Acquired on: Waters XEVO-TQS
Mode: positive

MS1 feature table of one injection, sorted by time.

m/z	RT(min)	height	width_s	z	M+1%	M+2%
58.947	6.51	5.2e7	16	-	-	-
58.883	6.51	5.2e7	16	-	-	-
58.819	6.51	4.9e7	16	-	-	-
144.381	6.51	4.1e7	35	-	-	-
146.430	6.51	4.1e7	77	-	-	-
59.331	6.51	3.9e7	14	-	-	-
58.627	6.51	3.7e7	14	-	-	-
147.454	6.51	3.2e7	12	-	-	-
56.065	6.51	2.7e7	18	-	-	-
144.316	6.51	2.3e7	10	-	-	-
146.238	6.51	1.9e7	12	-	-	-
146.302	6.51	1.8e7	10	-	-	-
59.779	6.51	1.5e7	10	-	-	-
146.174	6.51	1.5e7	12	-	-	-
146.046	6.51	1.5e7	12	-	-	-
145.853	6.51	1.4e7	10	-	-	-
146.110	6.51	1.4e7	12	-	-	-
145.661	6.51	1.3e7	12	-	-	-
59.587	6.51	1.3e7	10	-	-	-
145.789	6.51	1.2e7	10	-	-	-
180.947	6.51	1.1e7	10	-	-	-
236.083	6.51	1.1e7	12	-	-	-
144.188	6.51	1.1e7	8	-	-	-
59.523	6.51	1.1e7	10	-	-	-
236.275	6.51	1.0e7	10	-	-	-
181.331	6.51	9.1e6	10	-	-	-
235.955	6.51	8.9e6	10	-	-	-
180.819	6.51	8.9e6	10	-	-	-
234.098	6.51	8.7e6	10	-	-	-
234.226	6.51	8.7e6	10	-	-	-
180.883	6.51	8.6e6	10	-	-	-
179.282	6.51	8.4e6	10	-	-	-
181.011	6.51	8.3e6	12	-	-	-
219.690	6.51	8.1e6	8	-	-	-
234.162	6.51	7.9e6	12	-	-	-
144.124	6.51	7.4e6	8	-	-	-
173.326	6.51	7.1e6	12	-	-	-
227.438	6.51	6.9e6	10	-	-	-
59.203	6.54	4.6e7	16	-	-	-
58.755	6.54	4.5e7	14	-	-	-
58.691	6.54	4.3e7	14	-	-	-
59.267	6.54	4.2e7	14	-	-	-
60.036	6.54	1.7e7	16	-	-	-
59.972	6.54	1.5e7	14	-	-	-
60.164	6.54	1.5e7	14	-	-	-
145.982	6.54	1.5e7	10	-	-	-
60.228	6.54	1.5e7	14	-	-	-
59.459	6.54	1.4e7	10	-	-	-
60.292	6.54	1.2e7	10	-	-	-
60.356	6.54	1.1e7	10	-	-	-
235.891	6.54	1.1e7	12	-	-	-
236.211	6.54	9.3e6	10	-	-	-
462.751	6.54	6.6e6	8	-	-	-
59.011	6.58	5.2e7	16	-	-	-
59.075	6.58	5.1e7	16	-	-	-
59.395	6.58	2.6e7	14	-	-	-
56.129	6.58	2.5e7	14	-	-	-
55.873	6.58	2.5e7	14	-	-	-
56.193	6.58	2.3e7	16	-	-	-
56.257	6.58	2.3e7	14	-	-	-
55.937	6.58	2.3e7	16	-	-	-
55.681	6.58	2.0e7	14	-	-	-
55.616	6.58	2.0e7	12	-	-	-
59.715	6.58	1.4e7	16	-	-	-
83.348	6.58	8.8e6	10	-	-	-
147.903	6.61	5.2e7	10	-	-	-
148.031	6.61	5.2e7	10	-	-	-
363.508	6.61	5.1e7	24	-	-	-
148.159	6.61	5.1e7	8	-	-	-
148.095	6.61	4.8e7	12	-	-	-
147.775	6.61	4.7e7	10	-	-	-
148.223	6.61	4.5e7	10	-	-	-
147.711	6.61	4.5e7	14	-	-	-
147.967	6.61	4.4e7	8	-	-	-
358.257	6.61	4.3e7	8	-	-	-
147.583	6.61	3.6e7	10	-	-	-
147.647	6.61	3.4e7	8	-	-	-
363.572	6.61	3.3e7	24	-	-	-
56.001	6.61	3.2e7	16	-	-	-
363.636	6.61	2.8e7	20	-	-	-
358.193	6.61	2.5e7	14	-	-	-
55.745	6.61	2.5e7	16	-	-	-
55.809	6.61	2.4e7	16	-	-	-
147.519	6.61	2.3e7	16	-	-	-
657.768	6.64	9.3e7	18	-	-	-
655.911	6.64	8.7e7	22	-	-	-
656.359	6.64	8.4e7	18	-	-	-
655.975	6.64	8.0e7	20	-	-	-
657.896	6.64	7.6e7	18	-	-	-
657.832	6.64	7.6e7	22	-	-	-
658.664	6.64	7.1e7	18	-	-	-
658.728	6.64	6.9e7	16	-	-	-
658.792	6.64	6.9e7	16	-	-	-
658.600	6.64	6.8e7	16	-	-	-
658.536	6.64	6.3e7	18	-	-	-
659.176	6.64	5.6e7	14	-	-	-
658.344	6.64	4.5e7	16	-	-	-
654.375	6.64	4.3e7	14	-	-	-
363.700	6.64	2.1e7	20	-	-	-
318.878	6.64	2.0e7	6	-	-	-
363.828	6.64	1.7e7	20	-	-	-
660.521	6.64	1.5e7	14	-	-	-
660.457	6.64	1.4e7	12	-	-	-
443.543	6.64	1.2e7	8	-	-	-
364.468	6.64	1.1e7	16	-	-	-
660.329	6.64	1.1e7	12	-	-	-
443.479	6.64	9.9e6	8	-	-	-
279.050	6.64	9.8e6	31	-	-	-
656.039	6.68	7.4e7	20	-	-	-
658.920	6.68	7.0e7	12	-	-	-
659.048	6.68	6.8e7	14	-	-	-
658.984	6.68	6.7e7	12	-	-	-
658.856	6.68	6.4e7	16	-	-	-
658.088	6.68	6.3e7	12	-	-	-
659.112	6.68	6.0e7	12	-	-	-
658.472	6.68	5.8e7	14	-	-	-
658.408	6.68	5.6e7	14	-	-	-
658.216	6.68	5.4e7	12	-	-	-
658.152	6.68	5.1e7	16	-	-	-
659.240	6.68	5.0e7	14	-	-	-
658.280	6.68	4.7e7	16	-	-	-
659.368	6.68	4.6e7	10	-	-	-
659.304	6.68	4.5e7	12	-	-	-
364.020	6.68	1.9e7	16	-	-	-
363.764	6.68	1.8e7	20	-	-	-
363.892	6.68	1.7e7	20	-	-	-
660.137	6.68	1.6e7	16	-	-	-
364.212	6.68	1.3e7	16	-	-	-
364.084	6.68	1.3e7	20	-	-	-
364.148	6.68	1.3e7	18	-	-	-
364.340	6.68	1.2e7	20	-	-	-
660.905	6.68	1.2e7	16	-	-	-
364.276	6.68	1.1e7	16	-	-	-
279.114	6.68	1.1e7	27	-	-	-
661.161	6.68	9.9e6	10	-	-	-
279.242	6.68	9.7e6	31	-	-	-
278.794	6.68	8.0e6	29	-	-	-
278.602	6.68	6.0e6	12	-	-	-
363.956	6.71	1.8e7	18	-	-	-
660.393	6.71	1.1e7	14	-	-	-
661.033	6.71	1.1e7	10	-	-	-
661.097	6.71	1.1e7	12	-	-	-
364.532	6.71	8.9e6	18	-	-	-
491.307	6.71	7.2e6	10	-	-	-
661.289	6.71	7.0e6	10	-	-	-
364.404	6.75	8.8e6	18	-	-	-
251.964	6.75	7.4e6	10	-	-	-
226.798	6.75	6.3e6	24	-	-	-
568.072	6.75	6.1e6	10	-	-	-
279.370	6.78	9.8e6	29	-	-	-
268.997	6.78	8.1e6	10	-	-	-
251.771	6.78	7.9e6	8	-	-	-
269.061	6.78	7.6e6	10	-	-	-
833.185	6.78	6.0e6	8	-	-	-
268.933	6.81	9.3e6	10	-	-	-
269.189	6.81	8.9e6	10	-	-	-
278.858	6.81	8.8e6	29	-	-	-
269.253	6.81	8.3e6	10	-	-	-
58.947	6.85	5.0e7	12	-	-	-
58.883	6.85	4.8e7	10	-	-	-
59.075	6.85	4.8e7	12	-	-	-
58.819	6.85	4.5e7	10	-	-	-
58.691	6.85	3.9e7	12	-	-	-
59.331	6.85	3.8e7	10	-	-	-
59.267	6.85	3.6e7	12	-	-	-
58.563	6.85	3.1e7	8	-	-	-
56.129	6.85	2.1e7	8	-	-	-
358.193	6.85	2.0e7	8	-	-	-
56.065	6.85	2.0e7	8	-	-	-
56.257	6.85	1.8e7	8	-	-	-
55.681	6.85	1.8e7	8	-	-	-
146.430	6.85	1.8e7	12	-	-	-
60.100	6.85	1.6e7	8	-	-	-
146.366	6.85	1.4e7	8	-	-	-
364.916	6.85	1.1e7	18	-	-	-
279.434	6.85	9.6e6	29	-	-	-
252.028	6.85	8.9e6	10	-	-	-
59.139	6.88	5.0e7	10	-	-	-
59.011	6.88	4.8e7	12	-	-	-
58.755	6.88	4.4e7	12	-	-	-
59.203	6.88	4.4e7	10	-	-	-
58.627	6.88	3.2e7	10	-	-	-
58.499	6.88	2.0e7	10	-	-	-
55.809	6.88	2.0e7	10	-	-	-
59.779	6.88	1.5e7	10	-	-	-
364.980	6.88	1.5e7	8	-	-	-
55.552	6.88	1.4e7	10	-	-	-
365.044	6.88	1.4e7	8	-	-	-
364.852	6.88	1.2e7	16	-	-	-
365.108	6.88	1.2e7	8	-	-	-
364.788	6.88	1.2e7	20	-	-	-
59.651	6.88	1.1e7	10	-	-	-
364.724	6.88	9.9e6	18	-	-	-
145.469	6.92	3.1e7	10	-	-	-
587.663	6.95	7.1e7	12	-	-	-
587.407	6.95	6.8e7	12	-	-	-
587.279	6.95	5.4e7	12	-	-	-
499.182	6.98	9.4e7	8	-	-	-
521.078	6.98	9.3e7	8	-	-	-
565.511	6.98	9.1e7	8	-	-	-
